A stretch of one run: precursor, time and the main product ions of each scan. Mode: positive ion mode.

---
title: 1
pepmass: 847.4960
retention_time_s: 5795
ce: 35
moz: [829.803, 828.848, 815.703, 811.608, 801.446, 789.626, 787.846, 774.852, 749.347, 711.485, 703.662, 689.309, 687.354, 685.686, 649.367, 647.524, 617.391, 601.705, 597.588, 591.472, 569.537, 567.293, 550.519, 539.374, 537.178, 535.568, 501.472, 419.692]
int: [307, 349, 1000, 162, 163, 261, 117, 84, 320, 91, 98, 245, 87, 125, 122, 87, 112, 116, 152, 118, 102, 118, 91, 159, 131, 88, 153, 92]

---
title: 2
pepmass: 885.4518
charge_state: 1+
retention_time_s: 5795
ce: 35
moz: [867.599, 866.429, 852.713, 849.386, 848.282, 842.416, 841.045, 839.641, 838.652, 823.757, 816.112, 781.043, 773.666, 771.785, 768.482, 751.540, 729.609, 721.592, 720.930, 713.165, 687.042, 655.589, 643.527, 632.035, 573.616, 557.459, 518.505, 385.200]
int: [506, 622, 84, 174, 86, 91, 142, 177, 84, 86, 96, 152, 166, 84, 82, 91, 93, 1000, 90, 124, 88, 119, 117, 94, 138, 271, 84, 121]

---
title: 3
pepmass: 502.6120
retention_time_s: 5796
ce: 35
moz: [485.351, 484.420, 481.216, 474.789, 466.446, 458.681, 457.247, 456.487, 453.189, 448.539, 444.471, 442.312, 428.384, 424.658, 418.266, 410.460, 392.366, 390.353, 366.334, 355.419, 352.275, 346.398, 332.261, 287.310, 267.276, 262.927, 249.284, 238.263]
int: [369, 1000, 38, 45, 224, 42, 41, 53, 59, 76, 52, 39, 82, 41, 56, 300, 113, 79, 42, 43, 70, 41, 42, 39, 41, 42, 55, 40]

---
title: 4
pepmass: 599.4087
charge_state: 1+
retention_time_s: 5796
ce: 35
moz: [581.454, 580.506, 571.604, 563.447, 543.472, 541.405, 539.458, 525.464, 507.415, 441.292, 431.390, 427.329, 419.214, 401.239, 391.381, 377.382, 375.359, 365.349, 363.241, 361.398, 337.370, 299.302, 281.259, 247.210, 233.100, 221.149, 209.123, 207.041]
int: [1000, 442, 89, 206, 73, 84, 64, 78, 419, 76, 67, 52, 76, 69, 150, 86, 51, 85, 57, 67, 102, 90, 54, 87, 86, 249, 95, 73]

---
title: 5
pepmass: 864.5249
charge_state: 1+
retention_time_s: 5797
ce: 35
moz: [847.489, 846.627, 845.663, 832.473, 831.433, 828.676, 819.791, 803.681, 797.501, 794.721, 766.590, 765.521, 742.752, 679.418, 672.750, 649.346, 610.513, 596.390, 583.409, 553.302, 528.719, 528.026, 523.732, 519.604, 497.787, 488.308, 397.306, 270.296]
int: [1000, 299, 238, 171, 583, 115, 98, 329, 198, 90, 84, 325, 116, 198, 95, 85, 92, 94, 199, 81, 86, 122, 115, 141, 99, 96, 88, 93]

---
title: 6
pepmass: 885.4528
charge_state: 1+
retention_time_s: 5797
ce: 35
moz: [867.614, 866.766, 849.758, 841.596, 840.585, 839.507, 831.812, 826.434, 795.382, 790.245, 771.677, 759.641, 750.426, 731.180, 721.470, 702.430, 701.356, 697.226, 689.533, 679.534, 635.458, 575.403, 573.295, 571.547, 557.562, 535.352, 511.373, 367.366]
int: [598, 476, 165, 258, 132, 89, 81, 116, 112, 105, 138, 112, 114, 107, 1000, 96, 72, 120, 193, 69, 65, 86, 115, 87, 398, 82, 93, 66]

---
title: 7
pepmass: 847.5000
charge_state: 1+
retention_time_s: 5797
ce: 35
moz: [829.829, 828.817, 815.677, 811.663, 803.820, 789.675, 787.921, 773.615, 769.362, 759.920, 749.546, 747.720, 734.651, 719.582, 692.181, 683.341, 679.504, 675.997, 674.851, 665.221, 597.555, 569.083, 549.669, 520.476, 508.620, 501.606, 496.659, 491.521]
int: [332, 904, 1000, 166, 372, 350, 126, 252, 111, 138, 273, 121, 204, 145, 122, 154, 151, 155, 168, 155, 289, 193, 116, 214, 174, 236, 120, 107]

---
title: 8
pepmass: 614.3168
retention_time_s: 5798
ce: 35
moz: [597.389, 596.539, 595.346, 583.444, 569.617, 560.714, 556.483, 555.590, 553.372, 541.471, 539.439, 525.486, 511.353, 499.289, 483.402, 481.402, 463.033, 455.386, 447.521, 428.942, 415.237, 409.482, 405.050, 361.395, 359.377, 349.184, 292.909, 281.271]
int: [577, 710, 1000, 184, 135, 138, 136, 130, 127, 187, 195, 153, 112, 123, 119, 129, 115, 147, 103, 101, 444, 128, 117, 99, 99, 96, 177, 139]

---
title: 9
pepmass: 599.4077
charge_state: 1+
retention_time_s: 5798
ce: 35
moz: [581.511, 580.451, 571.171, 567.365, 563.429, 553.319, 541.422, 539.561, 527.105, 525.549, 507.403, 441.337, 431.479, 419.385, 391.405, 387.339, 377.298, 373.327, 365.399, 315.208, 299.141, 275.262, 247.156, 245.168, 239.095, 237.153, 223.197, 221.119]
int: [1000, 302, 59, 51, 146, 65, 70, 48, 57, 56, 467, 76, 84, 67, 72, 79, 52, 64, 53, 47, 55, 58, 48, 51, 62, 69, 54, 334]

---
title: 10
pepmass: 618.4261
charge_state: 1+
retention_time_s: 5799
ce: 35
moz: [600.545, 599.536, 582.520, 581.400, 575.475, 572.262, 559.539, 525.392, 461.464, 445.487, 432.398, 431.352, 417.343, 413.342, 391.253, 383.254, 377.376, 363.365, 362.209, 311.187, 299.060, 287.356, 285.254, 233.140, 225.069, 221.145, 209.187, 207.190]
int: [420, 1000, 171, 115, 74, 47, 115, 154, 56, 55, 91, 159, 49, 48, 118, 56, 65, 63, 48, 50, 103, 51, 60, 49, 95, 210, 57, 57]

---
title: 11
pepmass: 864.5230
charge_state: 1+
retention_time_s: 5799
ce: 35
moz: [848.449, 847.548, 846.871, 837.863, 833.555, 832.364, 820.026, 815.828, 805.786, 805.059, 803.201, 767.425, 766.477, 765.662, 683.188, 679.561, 665.508, 646.594, 638.440, 617.249, 609.095, 571.421, 539.417, 508.557, 440.842, 352.999, 338.292, 257.243]
int: [437, 1000, 567, 56, 97, 60, 62, 69, 74, 72, 118, 50, 57, 49, 125, 87, 105, 58, 66, 81, 54, 50, 56, 67, 99, 66, 74, 69]

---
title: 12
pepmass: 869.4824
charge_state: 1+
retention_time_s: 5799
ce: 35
moz: [851.855, 850.875, 706.547, 705.564, 541.474]
int: [12, 25, 35, 1000, 181]

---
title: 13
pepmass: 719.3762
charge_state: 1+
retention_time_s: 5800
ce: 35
moz: [703.083, 702.450, 701.528, 688.555, 683.399, 679.688, 676.014, 666.674, 661.388, 660.400, 645.479, 627.581, 619.667, 585.021, 563.400, 561.362, 557.478, 539.461, 531.565, 519.465, 512.339, 507.510, 465.374, 442.371, 441.279, 438.441, 313.257, 309.125]
int: [233, 465, 820, 174, 489, 233, 429, 214, 219, 372, 292, 253, 253, 184, 352, 211, 956, 260, 205, 374, 171, 169, 301, 290, 1000, 373, 196, 200]

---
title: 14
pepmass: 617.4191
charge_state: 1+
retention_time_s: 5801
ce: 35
moz: [600.414, 599.477, 582.464, 581.436, 575.511, 560.533, 559.540, 557.760, 526.535, 525.562, 432.472, 431.272, 419.482, 409.380, 399.197, 391.409, 375.278, 365.250, 363.330, 362.438, 299.258, 287.211, 263.306, 261.249, 247.177, 233.162, 225.140, 221.104]
int: [599, 1000, 166, 151, 62, 81, 134, 93, 85, 66, 64, 157, 62, 67, 58, 102, 70, 61, 107, 54, 100, 76, 59, 60, 63, 64, 101, 157]

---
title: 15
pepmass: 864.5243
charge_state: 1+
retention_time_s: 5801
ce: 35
moz: [848.481, 847.528, 846.854, 833.556, 832.665, 828.608, 819.752, 818.839, 807.148, 803.950, 766.776, 755.729, 683.397, 681.408, 679.399, 675.495, 617.350, 611.370, 591.417, 586.933, 573.581, 555.321, 539.335, 525.047, 485.319, 447.256, 441.248, 301.007]
int: [199, 1000, 533, 29, 104, 33, 39, 27, 27, 53, 31, 38, 33, 37, 117, 26, 28, 26, 29, 38, 29, 44, 46, 57, 28, 27, 36, 35]

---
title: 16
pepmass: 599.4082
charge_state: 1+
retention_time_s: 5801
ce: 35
moz: [582.498, 581.433, 564.587, 563.568, 543.393, 526.554, 525.420, 508.553, 507.529, 441.327, 431.434, 419.313, 415.301, 377.372, 373.333, 371.218, 364.711, 363.191, 325.281, 311.236, 299.187, 275.157, 251.209, 233.182, 221.094, 209.264, 197.159, 191.097]
int: [495, 1000, 59, 117, 65, 56, 74, 130, 453, 66, 73, 122, 718, 78, 67, 55, 52, 58, 50, 46, 81, 47, 47, 48, 316, 85, 55, 49]

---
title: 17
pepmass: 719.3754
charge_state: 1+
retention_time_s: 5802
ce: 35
moz: [702.540, 701.664, 677.491, 676.007, 673.711, 670.047, 665.434, 659.557, 658.920, 645.839, 641.737, 634.057, 619.651, 585.571, 584.287, 574.369, 563.530, 558.440, 557.422, 548.594, 547.898, 535.314, 529.682, 528.523, 521.306, 513.433, 441.109, 339.218]
int: [536, 1000, 115, 158, 105, 161, 157, 174, 163, 244, 152, 127, 378, 185, 165, 204, 152, 174, 937, 190, 135, 205, 165, 121, 106, 150, 737, 216]

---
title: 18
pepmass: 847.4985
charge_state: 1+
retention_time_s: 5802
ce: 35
moz: [830.562, 829.549, 816.570, 815.472, 811.853, 803.524, 802.198, 789.615, 788.573, 776.604, 749.647, 748.959, 734.509, 720.016, 707.338, 704.530, 703.547, 683.270, 675.554, 635.563, 572.279, 567.508, 551.014, 536.237, 519.268, 501.472, 491.292, 483.302]
int: [454, 664, 713, 1000, 346, 413, 205, 456, 167, 165, 621, 268, 191, 223, 185, 206, 196, 467, 164, 193, 193, 226, 237, 197, 178, 532, 370, 272]

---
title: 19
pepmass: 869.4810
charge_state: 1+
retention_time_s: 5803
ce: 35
moz: [851.614, 850.684, 734.531, 706.335, 705.549, 541.436]
int: [24, 10, 17, 31, 1000, 172]

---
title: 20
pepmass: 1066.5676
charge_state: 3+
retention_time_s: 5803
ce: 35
moz: [1048.810, 1047.404, 1020.471, 1009.784, 932.782, 904.802, 902.089, 860.475, 849.052, 833.983, 816.472, 815.507, 813.314, 783.540, 755.686, 753.791, 740.871, 724.358, 687.240, 667.727, 658.232, 637.594, 597.474, 592.854, 527.384, 519.358, 496.366, 383.260]
int: [82, 91, 195, 78, 119, 160, 156, 145, 107, 103, 720, 1000, 122, 213, 224, 125, 141, 103, 70, 121, 120, 179, 120, 209, 131, 87, 235, 137]

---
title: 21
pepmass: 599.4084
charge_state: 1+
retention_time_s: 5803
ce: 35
moz: [583.291, 582.460, 581.428, 564.602, 563.484, 543.517, 527.562, 525.339, 508.443, 507.413, 489.385, 441.284, 419.115, 415.273, 391.289, 389.237, 377.230, 371.368, 365.241, 327.072, 323.371, 265.089, 261.247, 247.108, 233.231, 221.081, 209.136, 203.223]
int: [167, 644, 1000, 116, 151, 97, 71, 140, 263, 702, 80, 108, 120, 924, 230, 86, 75, 82, 126, 68, 81, 72, 71, 86, 82, 459, 95, 105]

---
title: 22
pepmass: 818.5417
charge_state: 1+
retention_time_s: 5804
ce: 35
moz: [801.478, 800.846, 799.982, 773.617, 760.833, 750.642, 744.586, 718.509, 707.357, 694.644, 693.702, 668.826, 666.576, 659.470, 655.491, 646.150, 620.666, 598.607, 585.534, 567.644, 550.438, 546.644, 540.916, 539.323, 521.173, 507.254, 463.133, 382.950]
int: [779, 904, 1000, 565, 365, 332, 222, 320, 243, 375, 375, 260, 227, 257, 285, 278, 266, 227, 233, 298, 288, 250, 341, 290, 249, 266, 321, 261]

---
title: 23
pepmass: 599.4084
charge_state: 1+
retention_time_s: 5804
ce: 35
moz: [584.364, 583.435, 582.542, 565.600, 564.540, 555.440, 543.453, 540.711, 527.429, 509.340, 508.505, 507.456, 490.580, 448.145, 420.464, 419.449, 416.336, 415.253, 411.476, 371.197, 313.958, 311.369, 309.084, 297.169, 239.224, 233.207, 222.148, 221.106]
int: [60, 589, 601, 83, 88, 85, 45, 49, 51, 48, 197, 99, 39, 41, 41, 40, 237, 1000, 51, 50, 41, 41, 39, 43, 39, 40, 56, 126]

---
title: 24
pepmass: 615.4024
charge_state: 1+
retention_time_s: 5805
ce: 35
moz: [599.483, 598.506, 581.553, 580.429, 571.545, 570.803, 559.279, 557.589, 541.614, 525.466, 524.419, 523.510, 436.186, 431.484, 429.507, 413.232, 391.339, 355.099, 301.377, 299.234, 285.120, 247.189, 221.093, 209.026, 207.090, 205.175, 190.950, 181.091]
int: [1000, 478, 165, 88, 52, 73, 120, 61, 50, 129, 67, 60, 59, 172, 62, 58, 67, 65, 50, 57, 78, 59, 155, 56, 63, 51, 57, 63]

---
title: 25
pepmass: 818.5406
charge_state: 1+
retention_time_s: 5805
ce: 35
moz: [801.546, 800.551, 799.440, 786.713, 782.738, 774.695, 772.227, 758.183, 749.514, 748.471, 732.805, 708.322, 694.590, 693.704, 691.571, 659.483, 649.619, 636.238, 607.025, 604.924, 565.429, 551.392, 525.090, 523.457, 516.435, 510.220, 429.451, 347.190]
int: [486, 747, 656, 279, 314, 339, 273, 443, 390, 400, 317, 353, 392, 248, 264, 344, 262, 231, 469, 445, 267, 1000, 284, 297, 349, 288, 506, 370]

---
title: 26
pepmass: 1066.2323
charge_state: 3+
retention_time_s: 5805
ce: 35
moz: [1051.552, 1048.726, 1039.487, 1031.108, 999.746, 983.815, 976.457, 920.725, 918.089, 871.687, 840.759, 817.636, 816.579, 815.508, 788.866, 771.788, 765.975, 762.816, 724.594, 717.126, 565.120, 560.460, 548.637, 530.589, 527.372, 509.791, 401.245, 346.730]
int: [197, 173, 80, 255, 118, 178, 82, 117, 78, 128, 225, 171, 1000, 947, 332, 118, 98, 106, 291, 122, 173, 141, 156, 138, 122, 163, 156, 120]

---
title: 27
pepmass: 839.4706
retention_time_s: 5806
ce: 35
moz: [822.277, 821.454, 820.548, 807.363, 803.538, 795.445, 793.065, 781.653, 765.777, 748.530, 740.419, 729.691, 726.091, 705.487, 695.865, 675.535, 669.268, 662.078, 658.381, 657.316, 656.474, 649.564, 605.479, 589.513, 558.833, 527.527, 526.800, 471.347]
int: [322, 955, 792, 254, 213, 212, 173, 180, 178, 179, 181, 224, 192, 220, 193, 476, 180, 196, 162, 165, 266, 199, 158, 205, 171, 1000, 175, 176]

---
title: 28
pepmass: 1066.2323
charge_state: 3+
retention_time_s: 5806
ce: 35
moz: [1048.104, 1025.714, 1008.868, 1007.542, 995.008, 993.775, 983.772, 979.306, 964.751, 948.889, 911.467, 906.535, 884.476, 868.557, 845.230, 838.460, 816.699, 815.519, 759.795, 753.566, 751.783, 741.789, 738.583, 707.619, 666.704, 653.572, 571.277, 509.133]
int: [165, 60, 50, 61, 53, 44, 84, 148, 52, 53, 42, 108, 57, 47, 47, 42, 445, 1000, 49, 44, 56, 78, 47, 47, 43, 77, 46, 149]

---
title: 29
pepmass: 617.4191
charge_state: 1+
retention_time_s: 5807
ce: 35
moz: [599.468, 598.424, 581.363, 580.317, 573.518, 571.341, 563.390, 559.529, 557.452, 543.508, 525.575, 524.299, 443.425, 431.354, 425.252, 391.344, 389.448, 365.442, 364.304, 335.056, 263.250, 261.097, 249.033, 247.176, 234.209, 225.199, 221.064, 208.095]
int: [1000, 330, 124, 75, 67, 102, 46, 137, 55, 48, 93, 68, 59, 174, 45, 79, 63, 61, 99, 55, 77, 48, 44, 49, 48, 50, 126, 56]

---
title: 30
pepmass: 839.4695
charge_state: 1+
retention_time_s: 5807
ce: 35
moz: [821.703, 820.908, 810.819, 803.476, 781.754, 777.756, 736.408, 727.509, 712.292, 711.584, 699.084, 695.438, 680.521, 675.465, 658.533, 657.673, 655.509, 615.997, 599.401, 592.210, 543.680, 529.457, 527.289, 515.215, 499.998, 471.391, 335.330, 301.317]
int: [216, 302, 111, 103, 133, 149, 111, 96, 110, 106, 119, 150, 158, 745, 187, 98, 119, 122, 121, 107, 208, 96, 1000, 105, 111, 241, 173, 116]

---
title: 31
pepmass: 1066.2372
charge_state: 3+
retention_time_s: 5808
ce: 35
moz: [1068.354, 1048.425, 1023.451, 1020.300, 1012.808, 995.748, 994.781, 979.341, 925.613, 924.217, 904.908, 844.800, 841.860, 826.307, 817.520, 816.560, 815.554, 785.369, 768.510, 741.388, 721.518, 715.503, 688.538, 681.519, 554.520, 416.480, 391.403, 363.288]
int: [32, 257, 76, 44, 70, 70, 40, 40, 42, 42, 64, 28, 36, 60, 89, 1000, 338, 38, 70, 54, 82, 89, 60, 32, 77, 34, 48, 105]

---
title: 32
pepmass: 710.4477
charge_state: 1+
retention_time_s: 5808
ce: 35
moz: [693.690, 692.614, 691.693, 681.858, 678.283, 664.211, 656.449, 655.715, 651.641, 650.726, 649.514, 610.563, 608.234, 593.125, 589.469, 576.980, 538.635, 529.876, 521.413, 516.722, 513.239, 475.426, 454.699, 435.659, 405.355, 397.384, 386.294, 383.151]
int: [95, 490, 828, 157, 193, 1000, 103, 144, 477, 289, 302, 85, 242, 87, 110, 114, 207, 152, 117, 140, 110, 109, 109, 144, 83, 170, 84, 207]

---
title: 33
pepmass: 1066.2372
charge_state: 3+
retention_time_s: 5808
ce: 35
moz: [1253.007, 1199.488, 1067.906, 1048.621, 1008.639, 992.239, 978.085, 965.136, 951.763, 941.581, 925.896, 873.228, 838.494, 828.462, 817.502, 816.451, 815.271, 795.386, 780.506, 772.597, 771.482, 692.740, 565.761, 544.591, 515.759, 510.124, 508.980, 485.665]
int: [127, 152, 562, 427, 271, 169, 101, 156, 153, 154, 126, 171, 300, 134, 155, 1000, 238, 118, 157, 99, 306, 193, 128, 150, 108, 131, 120, 104]

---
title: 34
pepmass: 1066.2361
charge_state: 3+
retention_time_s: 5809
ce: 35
moz: [1462.117, 1068.129, 1049.928, 1049.114, 1048.245, 1035.820, 1030.664, 1023.532, 999.875, 966.581, 941.433, 932.353, 926.316, 925.047, 916.754, 895.258, 816.573, 802.648, 793.563, 759.738, 698.277, 653.683, 610.484, 595.462, 586.466, 442.152, 429.653, 424.199]
int: [109, 184, 80, 149, 156, 114, 113, 126, 107, 92, 215, 112, 78, 76, 152, 135, 1000, 147, 114, 100, 124, 129, 93, 106, 192, 144, 93, 190]

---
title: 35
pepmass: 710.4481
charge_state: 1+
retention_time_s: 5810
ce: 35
moz: [693.770, 692.695, 691.513, 679.941, 665.576, 664.317, 651.598, 650.522, 649.850, 636.301, 625.420, 612.639, 609.714, 607.556, 583.124, 553.722, 539.577, 521.340, 507.608, 487.371, 474.336, 466.406, 448.329, 421.440, 401.376, 324.280, 310.102, 237.238]
int: [154, 643, 921, 133, 140, 1000, 322, 221, 110, 104, 177, 115, 92, 159, 92, 163, 131, 130, 94, 160, 144, 125, 195, 100, 174, 118, 110, 102]

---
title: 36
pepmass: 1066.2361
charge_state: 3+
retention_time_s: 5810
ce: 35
moz: [1048.538, 1047.627, 1006.107, 993.612, 989.932, 935.786, 931.627, 907.473, 905.825, 901.999, 889.866, 886.520, 825.915, 817.727, 816.426, 815.508, 770.912, 769.457, 735.548, 734.536, 715.742, 706.635, 669.352, 643.335, 603.294, 567.173, 445.402, 412.286]
int: [63, 221, 103, 41, 39, 45, 104, 42, 63, 85, 48, 36, 62, 74, 180, 1000, 58, 52, 55, 77, 39, 53, 46, 49, 59, 54, 68, 55]

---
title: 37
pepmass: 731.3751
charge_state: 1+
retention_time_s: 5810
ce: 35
moz: [713.637, 712.479, 702.973, 695.728, 687.690, 685.632, 684.656, 681.365, 676.578, 671.431, 670.665, 658.869, 619.458, 604.000, 579.546, 575.567, 573.576, 568.837, 563.572, 546.711, 542.656, 537.959, 519.695, 512.452, 453.331, 451.171, 363.098, 349.269]
int: [674, 1000, 165, 119, 204, 249, 260, 143, 128, 126, 171, 196, 153, 119, 118, 149, 139, 128, 160, 136, 239, 124, 125, 176, 896, 175, 116, 164]

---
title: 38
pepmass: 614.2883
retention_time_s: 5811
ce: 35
moz: [597.425, 596.611, 595.511, 585.295, 581.490, 578.973, 577.388, 569.659, 568.809, 567.527, 559.673, 553.365, 537.527, 535.299, 522.715, 515.255, 497.662, 463.532, 461.254, 447.347, 415.317, 403.251, 389.450, 381.208, 379.438, 325.240, 307.125, 289.065]
int: [280, 404, 1000, 63, 70, 56, 168, 58, 64, 84, 53, 112, 58, 63, 67, 139, 56, 200, 81, 55, 329, 81, 55, 87, 91, 67, 127, 87]

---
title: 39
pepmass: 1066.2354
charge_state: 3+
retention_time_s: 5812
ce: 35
moz: [1853.860, 1049.311, 1048.418, 1047.716, 1021.432, 1012.795, 1005.522, 1004.582, 977.596, 975.854, 859.721, 830.005, 816.465, 815.400, 809.621, 779.631, 755.417, 753.832, 752.880, 735.926, 710.648, 695.360, 673.200, 653.538, 608.500, 577.244, 486.351, 450.200]
int: [52, 54, 131, 37, 40, 104, 102, 49, 58, 38, 54, 47, 185, 1000, 44, 92, 272, 78, 51, 41, 44, 90, 75, 61, 52, 53, 72, 63]

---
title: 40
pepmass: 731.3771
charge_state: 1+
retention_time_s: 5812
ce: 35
moz: [713.624, 712.566, 699.720, 694.807, 686.103, 685.289, 671.618, 646.203, 632.652, 618.166, 611.240, 602.774, 599.324, 573.534, 568.720, 559.693, 550.099, 535.277, 533.328, 528.500, 519.264, 509.714, 505.684, 503.454, 459.274, 453.301, 363.370, 313.271]
int: [803, 537, 120, 100, 175, 320, 417, 130, 136, 87, 105, 263, 90, 236, 87, 215, 136, 457, 103, 90, 165, 158, 143, 118, 158, 1000, 226, 134]

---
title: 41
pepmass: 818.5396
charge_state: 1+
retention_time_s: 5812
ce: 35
moz: [801.635, 800.756, 784.355, 783.380, 773.609, 761.555, 759.509, 758.528, 743.709, 732.719, 729.854, 719.547, 715.379, 706.204, 691.423, 685.580, 647.206, 631.767, 599.566, 591.168, 587.482, 547.482, 541.424, 528.694, 527.440, 508.389, 507.443, 493.261]
int: [1000, 427, 222, 161, 213, 417, 188, 186, 274, 193, 174, 198, 178, 166, 188, 188, 194, 200, 199, 172, 235, 231, 486, 204, 173, 216, 209, 146]

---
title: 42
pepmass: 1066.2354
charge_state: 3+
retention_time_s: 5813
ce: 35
moz: [1529.657, 1497.258, 1356.536, 1144.883, 1067.782, 1049.947, 1049.336, 1030.786, 1022.711, 1021.892, 991.067, 981.318, 978.856, 957.916, 932.967, 919.298, 885.059, 835.566, 824.558, 818.058, 816.549, 533.062, 521.031, 496.459, 491.048, 489.535, 469.246, 415.118]
int: [269, 247, 209, 181, 270, 344, 406, 229, 249, 237, 261, 214, 353, 207, 257, 202, 521, 209, 189, 155, 1000, 160, 293, 277, 161, 329, 221, 161]

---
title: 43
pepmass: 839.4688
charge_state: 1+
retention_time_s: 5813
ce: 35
moz: [822.363, 821.486, 796.638, 795.677, 794.469, 782.421, 779.735, 769.460, 756.978, 747.927, 740.291, 727.572, 713.697, 678.518, 676.671, 675.497, 657.832, 617.559, 613.767, 599.722, 543.871, 528.434, 527.333, 507.289, 472.285, 471.291, 463.253, 315.264]
int: [490, 444, 91, 144, 118, 113, 176, 71, 73, 77, 91, 287, 72, 80, 198, 571, 83, 96, 106, 70, 96, 254, 1000, 78, 111, 391, 66, 89]

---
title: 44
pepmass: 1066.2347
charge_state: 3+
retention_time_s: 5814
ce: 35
moz: [1393.842, 1146.858, 1128.411, 1092.362, 1067.996, 1049.197, 1038.386, 1031.702, 1023.937, 1017.331, 1010.018, 1008.875, 999.525, 997.918, 953.215, 938.873, 933.506, 904.553, 885.623, 829.519, 816.757, 729.294, 726.611, 681.613, 667.984, 601.253, 560.281, 392.942]
int: [352, 381, 1000, 416, 641, 720, 623, 546, 297, 331, 561, 296, 345, 421, 772, 350, 509, 436, 552, 597, 919, 318, 486, 402, 306, 385, 319, 385]

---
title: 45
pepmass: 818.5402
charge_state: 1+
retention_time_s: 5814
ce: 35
moz: [801.868, 801.038, 775.477, 773.615, 761.565, 759.289, 733.554, 732.321, 720.587, 719.576, 717.586, 711.792, 693.298, 677.949, 663.593, 637.435, 624.666, 611.073, 584.607, 564.364, 539.085, 523.409, 507.298, 493.204, 479.272, 443.287, 429.304, 235.119]
int: [424, 1000, 652, 306, 398, 466, 366, 138, 229, 155, 155, 186, 205, 336, 249, 261, 161, 145, 181, 154, 318, 153, 590, 374, 203, 135, 177, 142]

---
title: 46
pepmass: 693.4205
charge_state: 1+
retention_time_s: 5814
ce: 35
moz: [675.499, 674.570, 663.486, 635.617, 632.820, 631.594, 605.776, 605.113, 595.610, 590.860, 579.544, 526.362, 525.527, 524.926, 523.271, 521.301, 520.653, 518.990, 510.875, 506.570, 505.448, 437.455, 436.848, 413.049, 402.475, 356.778, 337.337, 304.259]
int: [806, 617, 142, 197, 184, 170, 146, 203, 191, 173, 207, 152, 1000, 139, 517, 158, 281, 279, 149, 161, 270, 179, 159, 175, 170, 166, 197, 189]

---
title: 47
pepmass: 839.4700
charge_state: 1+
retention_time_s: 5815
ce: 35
moz: [822.326, 821.534, 811.657, 795.423, 781.519, 779.805, 728.491, 727.462, 725.444, 714.463, 683.642, 676.481, 675.475, 665.622, 640.653, 563.623, 553.489, 549.441, 529.346, 528.379, 527.261, 499.408, 485.894, 472.307, 471.362, 415.233, 390.891, 351.277]
int: [111, 332, 58, 143, 121, 66, 83, 73, 94, 95, 76, 97, 299, 73, 78, 67, 90, 57, 80, 272, 1000, 101, 58, 72, 318, 67, 73, 69]

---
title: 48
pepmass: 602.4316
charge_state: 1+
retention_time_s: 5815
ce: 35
moz: [584.430, 583.452, 566.669, 565.668, 556.069, 545.500, 544.051, 527.370, 509.487, 503.566, 493.455, 491.586, 485.407, 417.340, 416.267, 415.220, 411.225, 393.379, 390.166, 387.273, 347.257, 329.260, 327.266, 319.137, 297.038, 277.314, 275.226, 185.033]
int: [586, 1000, 78, 194, 58, 61, 112, 85, 76, 75, 98, 60, 69, 73, 505, 220, 92, 59, 55, 59, 73, 60, 70, 57, 60, 58, 58, 56]

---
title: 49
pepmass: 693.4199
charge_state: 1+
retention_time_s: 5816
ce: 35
moz: [676.572, 675.653, 674.829, 666.854, 665.595, 661.435, 635.596, 634.582, 633.454, 619.198, 605.385, 603.384, 594.522, 583.705, 581.499, 569.452, 566.310, 559.378, 539.214, 533.816, 525.558, 521.451, 499.718, 491.315, 471.381, 443.115, 414.245, 413.348]
int: [318, 1000, 912, 251, 164, 186, 227, 192, 342, 175, 181, 348, 166, 197, 396, 277, 227, 203, 193, 167, 866, 368, 200, 253, 225, 162, 237, 404]

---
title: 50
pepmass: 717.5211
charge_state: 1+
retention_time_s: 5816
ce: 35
moz: [699.577, 698.754, 673.786, 671.673, 669.726, 657.098, 643.667, 633.275, 617.618, 605.497, 583.690, 571.601, 545.515, 543.233, 521.417, 520.491, 519.664, 509.572, 491.356, 440.406, 439.329, 438.312, 437.410, 421.268, 405.192, 373.417, 335.206, 242.174]
int: [740, 483, 104, 182, 84, 120, 191, 88, 84, 147, 198, 92, 105, 115, 929, 823, 923, 122, 348, 148, 516, 1000, 503, 85, 87, 109, 105, 84]

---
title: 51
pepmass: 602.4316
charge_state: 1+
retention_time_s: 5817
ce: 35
moz: [584.438, 583.530, 570.455, 565.672, 558.778, 548.598, 545.656, 541.409, 528.493, 517.500, 509.453, 475.501, 429.099, 416.327, 415.318, 412.366, 391.259, 384.715, 379.335, 300.350, 293.123, 285.250, 271.202, 261.239, 238.998, 235.156, 222.129, 221.169]
int: [579, 1000, 73, 104, 43, 51, 76, 64, 64, 65, 174, 48, 70, 526, 381, 78, 49, 47, 51, 66, 44, 52, 45, 44, 93, 55, 51, 76]

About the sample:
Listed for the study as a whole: Petroselinum crispum, blank sample
MS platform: LTQ-FT (Thermo Fisher Scientific)
Sample: cultivar: Paramount; organism: Petroselinum crispum; tissue: shoot
Data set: LC-MS analysis of parsley
